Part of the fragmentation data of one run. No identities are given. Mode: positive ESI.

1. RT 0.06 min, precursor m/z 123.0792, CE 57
(86.5503 100); (105.0215 95); (62.6331 78); (54.9446 71); (58.6624 63)

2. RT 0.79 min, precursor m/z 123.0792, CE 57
(86.7070 100); (72.7940 88); (75.7530 77); (65.3989 74)

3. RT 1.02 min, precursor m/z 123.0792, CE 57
(82.0528 100); (80.5700 79); (109.7251 77); (100.0225 75); (101.5570 74)

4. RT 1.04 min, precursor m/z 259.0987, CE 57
(55.9347 100); (253.8808 71); (215.9017 40); (197.8912 37); (213.8860 34); (180.8884 20); (51.9403 17); (195.8757 16); (72.9372 13); (236.0834 10); (235.8694 10); (90.9481 9); (220.9071 9); (198.8995 8); (218.0720 6); (226.8946 6); (208.8843 6); (254.8882 5); (238.9173 5); (259.0996 5); (231.8985 4); (203.9044 4); (191.0238 4); (236.8791 4); (241.8804 3); (248.8786 3); (225.8857 3); (214.8941 3); (62.9292 3); (111.0920 2); (83.9741 2)

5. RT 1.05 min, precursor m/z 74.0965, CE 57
(74.0965 100)

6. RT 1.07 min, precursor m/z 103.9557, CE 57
(62.9293 100)

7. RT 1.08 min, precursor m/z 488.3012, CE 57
(74.0965 100)

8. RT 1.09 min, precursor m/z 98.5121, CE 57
(56.9425 100); (72.9373 78); (55.9347 25); (90.9479 24); (57.9352 5); (57.9430 3); (73.9376 3); (70.0653 2)

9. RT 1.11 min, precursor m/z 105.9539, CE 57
(64.9275 100)

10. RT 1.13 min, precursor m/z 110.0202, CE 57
(87.0043 100); (65.0385 25); (72.9370 21)

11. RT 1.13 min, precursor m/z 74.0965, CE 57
(74.0965 100)

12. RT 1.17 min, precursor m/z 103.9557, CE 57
(62.9293 100)

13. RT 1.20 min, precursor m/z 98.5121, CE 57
(56.9425 100); (72.9373 81); (55.9347 33); (90.9478 26); (57.9351 6); (57.9430 3); (73.9377 2); (70.0653 2)

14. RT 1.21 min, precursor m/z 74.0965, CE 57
(74.0965 100)

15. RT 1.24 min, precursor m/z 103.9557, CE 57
(62.9293 100)

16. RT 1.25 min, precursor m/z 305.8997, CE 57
(217.9964 100); (223.6484 61); (72.9369 56); (133.7216 54); (233.6209 53); (64.7287 52); (51.5421 52)

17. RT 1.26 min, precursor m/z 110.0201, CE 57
(87.0041 100); (92.0498 42); (65.0387 38); (72.9374 29); (83.9765 25)

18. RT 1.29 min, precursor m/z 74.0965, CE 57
(74.0965 100)

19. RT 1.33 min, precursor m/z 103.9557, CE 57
(62.9293 100)

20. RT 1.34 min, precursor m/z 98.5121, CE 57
(56.9425 100); (72.9373 93); (90.9478 39); (55.9347 30); (57.9350 7); (70.0654 5); (73.9376 3); (57.9429 3)

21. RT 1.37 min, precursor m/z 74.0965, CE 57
(74.0966 100)

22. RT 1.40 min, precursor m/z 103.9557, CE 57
(62.9293 100)

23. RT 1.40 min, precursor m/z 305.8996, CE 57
(96.8707 100); (250.1893 97); (147.0117 85); (71.0054 81)

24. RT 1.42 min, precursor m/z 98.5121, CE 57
(56.9425 100); (72.9372 92); (90.9478 35); (55.9347 31); (57.9350 7); (70.0652 4); (57.9431 3); (73.9377 3)

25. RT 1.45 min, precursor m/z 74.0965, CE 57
(74.0966 100)

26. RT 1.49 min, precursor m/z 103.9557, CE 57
(62.9293 100)

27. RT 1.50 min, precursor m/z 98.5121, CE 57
(56.9425 100); (72.9373 88); (90.9478 33); (55.9347 31); (57.9350 6); (70.0653 5); (56.0498 2)

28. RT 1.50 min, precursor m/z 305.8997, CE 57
(74.8127 100); (67.5359 93); (139.8990 90); (152.6177 89); (52.2680 83); (73.9716 80)

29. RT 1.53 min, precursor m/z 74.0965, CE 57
(74.0966 100)

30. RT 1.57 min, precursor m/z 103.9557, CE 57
(62.9293 100)

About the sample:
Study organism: Eggerthella lenta
MS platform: Thermo Q Exactive HF hybrid Orbitrap
Sample: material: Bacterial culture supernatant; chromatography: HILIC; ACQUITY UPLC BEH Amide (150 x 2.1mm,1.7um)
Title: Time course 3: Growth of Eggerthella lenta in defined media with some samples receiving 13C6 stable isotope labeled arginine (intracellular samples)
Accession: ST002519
